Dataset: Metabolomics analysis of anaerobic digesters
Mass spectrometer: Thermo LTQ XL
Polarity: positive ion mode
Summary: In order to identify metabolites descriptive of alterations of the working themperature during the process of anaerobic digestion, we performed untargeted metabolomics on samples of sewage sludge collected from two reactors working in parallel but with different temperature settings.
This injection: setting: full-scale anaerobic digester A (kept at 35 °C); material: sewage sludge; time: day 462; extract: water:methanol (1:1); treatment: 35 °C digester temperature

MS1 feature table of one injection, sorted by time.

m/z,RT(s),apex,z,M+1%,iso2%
459.136,735,2.7e4,-,-,-
450.221,735,9.5e3,-,-,-
114.091,736,1.5e4,-,-,-
74.096,737,1.5e5,-,-,-
178.125,737,5.5e4,-,-,-
451.648,737,3.1e4,-,-,-
196.952,737,3.0e4,-,-,-
466.623,737,1.5e4,-,-,-
194.784,737,9.9e3,-,-,-
386.073,738,3.5e4,-,-,-
64.017,738,3.1e4,-,-,-
287.121,738,1.4e4,-,-,-
64.008,738,9.7e3,-,-,-
96.921,739,3.6e4,-,-,-
288.120,739,1.6e4,-,-,-
308.110,739,1.4e4,-,-,-
595.209,739,1.3e4,-,-,-
611.172,740,2.1e4,-,-,-
324.078,740,1.9e4,-,-,-
269.099,740,1.7e4,-,-,-
266.157,740,1.2e4,-,-,-
150.094,740,9.8e3,-,-,-
384.025,740,8.4e3,-,-,-
101.070,741,1.9e4,-,-,-
308.103,742,3.9e4,-,-,-
122.964,742,3.1e4,-,-,-
286.254,742,1.3e4,-,-,-
629.274,742,1.1e4,-,-,-
311.094,742,1.8e4,-,-,-
596.199,742,1.4e4,-,-,-
463.302,742,1.3e4,-,-,-
459.633,743,2.1e4,-,-,-
327.070,743,1.6e4,-,-,-
83.060,743,1.0e4,-,-,-
214.084,744,2.2e4,-,-,-
193.142,744,1.3e4,-,-,-
199.180,744,1.1e4,-,-,-
194.786,745,9.2e3,-,-,-
697.522,746,2.1e4,-,-,-
286.044,746,1.2e4,-,-,-
267.172,746,1.1e4,-,-,-
288.110,747,2.6e5,-,-,-
449.216,747,5.6e4,-,-,-
458.635,747,5.0e4,-,-,-
601.690,747,2.7e4,-,-,-
96.921,747,2.7e4,-,-,-
286.128,747,2.5e4,-,-,-
80.948,747,1.9e4,-,-,-
165.109,749,1.3e5,-,-,-
594.205,749,4.2e4,-,-,-
164.115,749,1.5e4,-,-,-
269.103,749,1.2e4,-,-,-
412.081,749,9.9e3,-,-,-
204.141,749,3.6e4,-,-,-
278.921,749,9.3e3,-,-,-
64.030,749,8.4e3,-,-,-
288.116,750,2.5e4,-,-,-
382.028,750,2.3e4,-,-,-
99.091,750,1.3e4,-,-,-
168.122,750,8.9e3,-,-,-
305.157,750,8.5e3,-,-,-
217.104,750,8.5e3,-,-,-
326.067,751,1.0e5,1,14,-
286.106,751,7.9e4,-,-,-
288.117,751,3.8e4,-,-,-
308.078,751,1.3e4,-,-,-
450.220,751,1.2e4,-,-,-
268.081,751,9.7e3,-,-,-
277.062,751,8.8e3,-,-,-
286.122,752,4.9e4,-,-,-
402.046,752,1.9e4,-,-,-
79.991,752,1.1e4,-,-,-
286.100,753,2.6e4,-,-,-
306.263,753,1.1e4,-,-,-
286.120,754,6.4e4,-,-,-
178.125,754,6.1e4,-,-,-
289.113,754,2.7e4,-,-,-
324.079,754,1.8e4,-,-,-
602.189,754,1.1e4,-,-,-
207.159,754,8.9e3,-,-,-
325.072,755,1.1e5,-,-,-
286.044,755,1.1e4,-,-,-
308.104,756,2.8e4,-,-,-
571.220,756,1.0e4,-,-,-
270.094,756,8.8e3,-,-,-
120.967,756,8.2e3,-,-,-
286.106,757,5.9e4,-,-,-
114.091,757,1.6e4,-,-,-
164.140,757,1.1e4,-,-,-
193.142,757,1.0e4,-,-,-
100.112,757,1.0e4,-,-,-
290.106,757,1.0e4,-,-,-
212.086,757,5.0e4,-,-,-
286.128,757,2.2e4,-,-,-
308.113,757,1.4e4,-,-,-
459.636,758,1.4e4,-,-,-
473.339,758,1.2e4,-,-,-
326.066,759,7.2e4,-,-,-
104.107,759,2.5e4,-,-,-
311.095,759,1.8e4,-,-,-
164.119,759,1.0e4,-,-,-
96.921,760,2.7e4,-,-,-
305.087,760,9.2e3,-,-,-
166.116,760,8.4e3,-,-,-
325.072,761,8.3e4,-,-,-
288.121,761,1.5e4,-,-,-
176.139,761,1.3e4,-,-,-
268.103,762,4.7e4,-,-,-
170.128,762,2.5e4,-,-,-
268.083,762,1.3e4,-,-,-
384.025,762,9.1e3,-,-,-
82.026,763,2.2e4,-,-,-
287.121,763,1.2e4,-,-,-
366.087,763,7.7e3,-,-,-
219.097,764,9.4e3,-,-,-
164.097,764,9.3e3,-,-,-
164.124,765,1.2e4,-,-,-
146.099,765,7.6e3,-,-,-
268.097,765,4.1e4,-,-,-
222.152,765,2.1e4,-,-,-
288.202,765,1.7e4,-,-,-
466.622,765,1.1e4,-,-,-
146.095,765,8.1e3,-,-,-
270.094,766,1.0e4,-,-,-
286.097,767,2.4e4,-,-,-
364.091,768,5.6e4,-,-,-
101.070,768,2.0e4,-,-,-
243.287,768,8.8e3,-,-,-
163.132,768,7.9e3,-,-,-
164.099,769,1.7e4,-,-,-
286.092,769,1.3e4,-,-,-
266.157,769,8.9e3,-,-,-
325.073,770,9.4e4,-,-,-
289.113,770,1.8e4,-,-,-
80.948,770,1.2e4,-,-,-
268.083,770,9.4e3,-,-,-
104.993,770,8.6e3,-,-,-
286.106,771,4.6e4,-,-,-
458.637,771,3.1e4,-,-,-
146.093,771,2.1e4,-,-,-
326.067,773,7.9e4,-,-,-
288.117,773,3.3e4,-,-,-
118.086,773,2.1e4,-,-,-
306.263,773,8.4e3,-,-,-
105.042,773,4.8e4,-,-,-
286.135,774,9.8e3,-,-,-
237.944,774,8.2e3,-,-,-
286.121,775,5.5e4,-,-,-
171.149,775,5.2e4,-,-,-
242.087,775,3.9e4,-,-,-
308.089,775,1.6e4,-,-,-
124.095,775,1.5e4,-,-,-
324.078,775,1.2e4,-,-,-
324.076,776,1.9e4,-,-,-
165.109,777,2.7e5,-,-,-
88.075,777,1.8e5,-,-,-
346.051,777,1.7e4,-,-,-
74.096,779,2.3e5,1,4,-
178.125,779,7.5e4,-,-,-
269.101,779,1.7e4,-,-,-
305.087,779,1.7e4,-,-,-
214.083,779,1.6e4,-,-,-
311.095,779,1.1e4,-,-,-
98.918,779,1.0e4,-,-,-
288.117,780,3.3e4,-,-,-
77.071,780,1.7e4,-,-,-
82.026,780,1.4e4,-,-,-
164.125,780,1.4e4,-,-,-
164.095,780,1.4e4,-,-,-
163.132,780,9.9e3,-,-,-
324.059,780,8.9e3,-,-,-
172.152,780,8.2e3,-,-,-
286.108,781,6.4e4,-,-,-
324.062,781,1.7e4,-,-,-
553.209,781,8.5e3,-,-,-
146.094,781,2.5e4,-,-,-
164.120,781,1.3e4,-,-,-
286.132,781,1.2e4,-,-,-
284.085,781,1.0e4,-,-,-
450.221,781,9.9e3,-,-,-
286.183,781,9.6e3,-,-,-
120.966,782,3.5e5,-,-,-
123.091,783,1.8e5,-,-,-
192.141,784,1.6e5,1,5,-
286.129,784,2.0e4,-,-,-
124.087,784,1.5e4,-,-,-
320.094,784,1.1e4,-,-,-
237.945,784,8.5e3,-,-,-
286.121,785,3.7e4,1,27,-
345.170,785,1.4e4,-,-,-
324.079,785,1.2e4,-,-,-
123.091,786,2.0e5,-,-,-
101.071,786,2.7e4,-,-,-
114.091,787,1.6e4,-,-,-
268.096,788,4.3e4,1,18,24
164.099,788,2.1e4,-,-,-
261.130,788,1.1e4,-,-,-
288.117,789,2.8e4,-,-,-
193.144,789,1.4e4,-,-,-
297.965,789,9.0e3,-,-,-
144.982,789,8.3e3,-,-,-
286.107,789,3.9e4,-,-,-
199.180,789,1.5e4,-,-,-
80.993,789,1.3e4,-,-,-
311.095,789,8.9e3,-,-,-
61.047,789,8.0e3,-,-,-
450.220,790,1.0e4,-,-,-
553.207,790,8.8e3,-,-,-
104.992,791,2.9e5,-,-,-
164.106,791,1.0e5,-,-,-
104.107,791,2.1e4,-,-,-
99.091,794,1.4e4,-,-,-
77.004,794,1.2e4,-,-,-
286.044,794,8.7e3,-,-,-
140.001,795,3.1e5,-,-,-
77.071,795,1.3e4,-,-,-
286.123,797,2.8e4,-,-,-
164.079,797,2.6e4,-,-,-
240.015,797,1.5e4,-,-,-
207.159,797,1.4e4,-,-,-
100.112,797,1.2e4,-,-,-
164.090,797,1.1e4,-,-,-
163.132,797,9.0e3,-,-,-
243.287,797,8.8e3,-,-,-
338.967,798,5.4e4,-,-,-
164.140,798,2.3e4,-,-,-
214.084,798,1.4e4,-,-,-
278.955,798,3.8e4,-,-,-
164.099,798,2.5e4,-,-,-
118.086,798,2.0e4,-,-,-
164.092,798,1.1e4,-,-,-
192.052,798,1.1e4,-,-,-
200.030,798,9.9e3,-,-,-
164.130,798,9.1e3,-,-,-
180.978,799,2.2e5,-,-,-
384.082,799,5.9e4,-,-,-
222.005,799,5.6e4,-,-,-
326.067,799,4.0e4,-,-,-
81.987,799,3.9e4,-,-,-
200.017,799,1.3e4,-,-,-
158.996,800,2.1e5,-,-,-
419.276,800,1.9e4,-,-,-
96.921,800,1.8e4,-,-,-
391.284,800,1.4e4,-,-,-
286.130,800,1.4e4,-,-,-
345.170,800,1.3e4,-,-,-
324.060,800,1.2e4,-,-,-
507.329,800,9.0e3,-,-,-
131.117,801,7.5e4,-,-,-
268.096,801,3.2e4,-,-,-
288.117,801,2.7e4,-,-,-
90.526,801,7.8e3,-,-,-
143.994,802,9.3e3,-,-,-
320.523,802,8.2e3,-,-,-
168.122,803,9.6e3,-,-,-
105.042,804,3.9e4,-,-,-
200.018,805,2.2e4,-,-,-
202.019,805,1.3e4,-,-,-
298.994,805,1.3e4,-,-,-
139.990,805,1.0e4,-,-,-
255.989,805,8.3e3,-,-,-
309.099,806,5.7e4,-,-,-
269.100,806,1.4e4,-,-,-
181.981,808,1.0e4,-,-,-
240.999,809,7.9e4,-,-,-
286.128,809,1.4e4,-,-,-
83.060,809,8.2e3,-,-,-
262.042,810,1.4e4,-,-,-
75.100,810,1.0e4,-,-,-
61.047,810,9.6e3,-,-,-
309.099,811,4.3e4,-,-,-
402.047,811,1.2e4,-,-,-
192.544,811,1.1e4,-,-,-
218.996,811,1.0e4,-,-,-
164.120,812,2.5e4,-,-,-
98.975,812,2.3e4,-,-,-
324.061,812,1.2e4,-,-,-
200.042,812,8.1e3,-,-,-
131.117,813,6.3e4,-,-,-
268.097,813,5.0e4,1,19,-
101.071,813,2.3e4,-,-,-
158.986,813,1.5e4,-,-,-
77.004,813,1.1e4,-,-,-
507.328,813,1.0e4,-,-,-
98.975,813,1.9e4,-,-,-
104.107,813,1.7e4,-,-,-
194.792,813,9.9e3,-,-,-
268.103,814,2.7e4,-,-,-
176.139,814,1.0e4,-,-,-
325.072,815,4.5e4,-,-,-
164.049,815,2.6e4,-,-,-
289.113,815,1.5e4,-,-,-
164.095,815,1.5e4,-,-,-
324.061,815,1.4e4,-,-,-
180.987,815,9.6e3,-,-,-
171.149,816,6.4e4,-,-,-
286.122,816,3.2e4,-,-,-
150.094,816,2.3e4,-,-,-
183.061,816,1.4e4,-,-,-
286.107,817,3.1e4,-,-,-
200.027,817,2.2e4,-,-,-
463.303,817,2.0e4,-,-,-
158.984,817,1.5e4,-,-,-
199.180,817,1.3e4,-,-,-
297.965,817,9.1e3,-,-,-
256.947,817,8.6e3,-,-,-
200.013,817,8.4e3,-,-,-
81.988,818,3.2e4,-,-,-
192.052,818,1.6e4,-,-,-
274.187,818,1.4e4,-,-,-
164.125,818,1.1e4,-,-,-
183.548,818,8.4e3,-,-,-
146.093,819,2.7e4,-,-,-
146.099,819,1.9e4,-,-,-
286.098,819,1.3e4,-,-,-
164.106,820,1.2e5,-,-,-
88.075,821,2.2e5,-,-,-
288.117,821,1.8e4,-,-,-
79.990,821,1.1e4,-,-,-
358.012,821,9.8e3,-,-,-
260.197,821,1.5e4,-,-,-
147.096,821,7.6e3,-,-,-
193.142,822,1.5e4,-,-,-
164.090,822,1.1e4,-,-,-
166.114,823,3.8e4,-,-,-
164.140,823,1.4e4,-,-,-
354.907,823,1.1e4,-,-,-
214.083,823,7.6e3,-,-,-
96.922,824,1.2e4,-,-,-
159.970,824,8.7e3,-,-,-
164.133,824,8.1e3,-,-,-
158.996,826,2.4e5,-,-,-
256.952,826,9.3e3,-,-,-
324.062,826,8.3e3,-,-,-
74.096,827,2.8e5,-,-,-
101.071,827,3.8e4,-,-,-
98.975,827,2.9e4,-,-,-
157.974,827,2.0e4,-,-,-
61.047,827,1.4e4,-,-,-
402.047,827,1.3e4,-,-,-
305.157,827,1.1e4,-,-,-
262.041,827,1.1e4,-,-,-
149.117,827,8.8e3,-,-,-
320.094,827,8.7e3,-,-,-
164.079,828,2.3e4,-,-,-
163.132,828,8.3e3,-,-,-
143.994,828,7.9e3,-,-,-
158.982,829,9.2e3,-,-,-
197.956,829,8.5e3,-,-,-
164.106,830,1.6e5,-,-,-
286.123,830,2.3e4,-,-,-
609.175,830,1.2e4,-,-,-
200.996,831,3.4e4,-,-,-
288.117,831,2.1e4,-,-,-
158.985,831,1.3e4,-,-,-
357.989,831,1.0e4,-,-,-
317.989,831,8.9e3,-,-,-
81.988,832,3.6e4,-,-,-
66.150,832,1.3e4,-,-,-
243.287,832,1.1e4,-,-,-
358.012,832,9.7e3,-,-,-
325.073,833,4.3e4,-,-,-
77.071,833,1.8e4,-,-,-
112.895,833,1.6e4,-,-,-
324.061,833,9.7e3,-,-,-
177.007,833,9.2e3,-,-,-
123.091,834,2.9e5,1,5,-
138.938,834,1.2e4,-,-,-
158.012,835,1.4e5,-,-,-
256.947,835,8.9e3,-,-,-
166.106,836,3.3e5,-,-,-
158.996,836,2.3e5,-,-,-
286.106,836,3.2e4,-,-,-
98.975,836,2.8e4,-,-,-
139.990,836,1.3e4,-,-,-
176.996,836,8.3e3,-,-,-
196.917,836,8.1e3,-,-,-
164.106,837,1.4e5,-,-,-
199.001,837,7.7e4,-,-,-
255.989,837,9.7e3,-,-,-
130.058,837,8.6e3,-,-,-
98.975,838,1.9e4,-,-,-
146.099,838,1.8e4,-,-,-
164.107,839,1.5e5,-,-,-
268.097,839,3.5e4,-,-,-
286.107,839,3.3e4,-,-,-
286.129,839,1.1e4,-,-,-
324.061,839,1.1e4,-,-,-
291.963,839,7.9e3,-,-,-
124.094,840,8.9e3,-,-,-
202.019,840,8.2e3,-,-,-
74.096,841,2.5e5,-,-,-
391.284,841,1.5e4,-,-,-
286.100,841,1.2e4,-,-,-
355.991,841,1.1e4,-,-,-
89.071,841,1.1e4,-,-,-
143.994,841,8.2e3,-,-,-
286.122,842,2.2e4,-,-,-
146.980,842,1.7e4,-,-,-
200.042,842,1.0e4,-,-,-
